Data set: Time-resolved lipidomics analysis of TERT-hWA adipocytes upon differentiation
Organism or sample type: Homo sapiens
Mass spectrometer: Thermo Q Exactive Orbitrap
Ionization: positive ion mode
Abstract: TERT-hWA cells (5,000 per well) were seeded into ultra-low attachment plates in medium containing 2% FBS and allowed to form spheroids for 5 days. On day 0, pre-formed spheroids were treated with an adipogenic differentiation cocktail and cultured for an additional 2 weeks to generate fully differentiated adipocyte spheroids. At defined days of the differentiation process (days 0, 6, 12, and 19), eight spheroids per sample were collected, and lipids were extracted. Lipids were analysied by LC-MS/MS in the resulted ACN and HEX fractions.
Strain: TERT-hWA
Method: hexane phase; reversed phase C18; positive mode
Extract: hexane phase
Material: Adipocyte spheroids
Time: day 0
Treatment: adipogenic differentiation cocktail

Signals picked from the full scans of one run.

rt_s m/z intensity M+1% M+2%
1929 369.189 1.1e5 - -
1929 439.872 7.1e4 - -
1929 362.228 6.8e4 - -
1929 377.269 6.5e4 - -
1929 601.472 5.6e4 - -
1932 527.436 1.4e5 - -
1932 394.301 9.9e4 - -
1932 397.184 9.2e4 - -
1932 348.202 5.7e4 - -
1932 463.132 5.7e4 - -
1932 359.859 5.4e4 - -
1934 269.136 2.3e5 - -
1934 469.330 1.2e5 - -
1934 455.314 6.8e4 - -
1934 276.145 6.6e4 - -
1934 284.331 5.9e4 - -
1934 281.211 5.4e4 - -
1934 341.267 5.2e4 - -
1937 327.142 1.9e5 - -
1937 339.142 1.4e5 - -
1937 309.168 1.1e5 - -
1937 750.794 9.2e4 - -
1937 337.235 9.1e4 - -
1937 383.169 8.9e4 - -
1937 684.804 8.3e4 - -
1937 276.217 7.2e4 - -
1937 441.211 5.9e4 - -
1937 462.147 5.5e4 - -
1937 290.953 5.0e4 - -
1940 284.994 1.4e5 - -
1940 658.511 1.4e5 - -
1940 295.152 1.4e5 - -
1940 488.956 1.2e5 - -
1940 686.440 9.6e4 - -
1940 265.105 7.5e4 - -
1940 289.178 7.0e4 - -
1940 258.170 6.8e4 - -
1940 493.445 6.3e4 - -
1940 367.210 6.1e4 - -
1940 323.182 5.3e4 - -
1942 567.322 1.4e5 - -
1942 450.358 1.3e5 - -
1942 559.518 1.2e5 - -
1942 420.969 1.0e5 - -
1942 478.179 9.9e4 - -
1942 255.121 9.0e4 - -
1942 377.327 7.9e4 - -
1942 761.221 6.7e4 - -
1942 371.885 6.4e4 - -
1942 555.177 5.6e4 - -
1942 307.152 5.6e4 - -
1945 327.179 1.1e5 - -
1945 442.302 9.9e4 - -
1945 752.792 7.8e4 - -
1945 454.294 7.3e4 - -
1945 272.222 6.2e4 - -
1945 845.799 5.2e4 - -
1948 505.864 1.5e5 - -
1948 352.983 9.8e4 - -
1948 335.175 8.3e4 - -
1948 368.293 7.2e4 - -
1948 672.526 6.7e4 - -
1948 777.813 6.2e4 - -
1950 350.987 2.2e5 - -
1950 262.051 1.7e5 - -
1950 286.908 1.2e5 - -
1950 385.235 1.0e5 - -
1950 385.154 8.6e4 - -
1950 709.826 8.1e4 - -
1953 311.929 2.3e5 - -
1953 277.911 1.4e5 - -
1953 587.549 1.1e5 - -
1953 272.259 5.2e4 - -
1956 558.858 2.2e5 - -
1956 269.210 2.2e5 - -
1956 663.857 2.1e5 - -
1956 901.813 2.1e5 49 -
1956 1032.773 2.0e5 - -
1956 651.867 1.9e5 - -
1956 964.785 1.9e5 - -
1956 626.845 1.8e5 - -
1956 680.867 1.7e5 - -
1956 257.136 1.6e5 - -
1956 313.236 1.5e5 - -
1956 719.855 1.5e5 - -
1956 629.863 1.4e5 - -
1956 261.110 1.4e5 - -
1956 748.855 1.4e5 - -
1956 345.898 1.3e5 - -
1956 694.833 1.3e5 - -
1956 762.821 1.3e5 - -
1956 311.256 1.3e5 - -
1956 315.178 1.2e5 - -
1956 1100.758 1.2e5 - -
1956 830.809 1.2e5 - -
1956 787.842 1.2e5 - -
1956 259.153 1.2e5 - -
1956 399.309 1.1e5 - -
1956 816.842 1.0e5 - -
1956 855.828 1.0e5 - -
1956 556.944 1.0e5 - -
1956 898.796 1.0e5 - -
1956 355.282 9.9e4 - -
1956 271.190 9.7e4 - -
1956 923.815 9.3e4 - -
1956 369.298 8.1e4 - -
1956 429.319 8.0e4 - -
1956 966.784 7.9e4 - -
1956 269.075 7.7e4 - -
1956 402.358 7.2e4 - -
1956 385.293 6.6e4 - -
1956 952.819 6.5e4 - -
1956 287.147 6.4e4 - -
1956 706.344 4.6e4 - -
1958 941.322 2.3e5 57 -
1958 975.316 2.2e5 106 -
1958 635.378 2.0e5 - -
1958 317.115 2.0e5 - -
1958 1043.304 1.9e5 112 -
1958 457.278 1.5e5 - -
1958 1111.291 1.4e5 121 -
1958 443.335 1.4e5 - -
1958 261.131 1.4e5 - -
1958 1077.297 1.3e5 - -
1958 284.332 1.2e5 - -
1958 413.885 1.2e5 - -
1958 881.325 1.1e5 - -
1958 270.978 1.1e5 - -
1958 884.832 9.6e4 - -
1958 1145.284 8.8e4 - -
1958 1017.299 8.3e4 - -
1958 329.230 7.9e4 - -
1958 949.312 7.2e4 - -
1958 331.210 6.7e4 - -
1958 549.861 6.3e4 - -
1958 305.158 4.9e4 - -
1961 744.845 2.3e5 - -
1961 880.820 2.2e5 - -
1961 776.808 2.1e5 - -
1961 841.816 1.9e5 - -
1961 844.795 1.9e5 - -
1961 807.823 1.9e5 39 -
1961 778.839 1.9e5 - -
1961 710.851 1.8e5 - -
1961 854.813 1.8e5 - -
1961 948.808 1.7e5 - -
1961 909.803 1.7e5 - -
1961 943.797 1.7e5 - -
1961 705.842 1.7e5 - -
1961 875.810 1.7e5 - -
1961 676.858 1.7e5 - -
1961 739.836 1.6e5 52 -
1961 914.815 1.6e5 59 -
1961 773.829 1.6e5 53 -
1961 912.782 1.5e5 - -
1961 1016.795 1.4e5 - -
1961 982.802 1.4e5 - -
1961 264.929 1.4e5 - -
1961 922.801 1.4e5 - -
1961 977.791 1.3e5 - -
1961 990.789 1.2e5 68 -
1961 358.251 1.1e5 - -
1961 1011.784 1.1e5 - -
1961 671.849 1.0e5 - -
1961 1048.756 8.5e4 - -
1961 1050.791 8.4e4 - -
1961 1058.777 8.4e4 - -
1961 536.879 7.5e4 - -
1961 1079.773 7.4e4 - -
1961 1118.778 5.9e4 - -
1961 399.179 4.8e4 - -
1964 271.033 1.9e5 - -
1964 252.145 7.4e4 - -
1964 781.816 5.8e4 - -
1964 315.085 5.4e4 - -
1964 917.792 5.3e4 - -
1964 883.798 4.7e4 - -
1972 442.871 9.5e4 - -
1972 510.858 8.4e4 - -
1972 578.846 6.5e4 - -
1972 646.833 5.4e4 - -
1972 714.821 4.9e4 - -
1972 308.891 4.0e4 - -
1972 782.811 3.6e4 - -
1972 444.866 3.5e4 - -
1972 850.797 3.2e4 - -
1972 376.878 3.0e4 - -
1972 252.160 2.8e4 - -
1972 512.854 2.5e4 - -
1972 580.841 2.3e4 - -
1972 545.897 2.1e4 - -
1972 764.835 1.9e4 - -
1972 860.770 1.8e4 - -
1972 613.885 1.6e4 - -
1972 900.810 1.4e4 - -
1974 306.895 1.0e5 - -
1974 374.883 7.4e4 - -
1974 266.102 2.5e4 - -
1974 822.801 2.2e4 - -
1974 958.775 1.7e4 - -
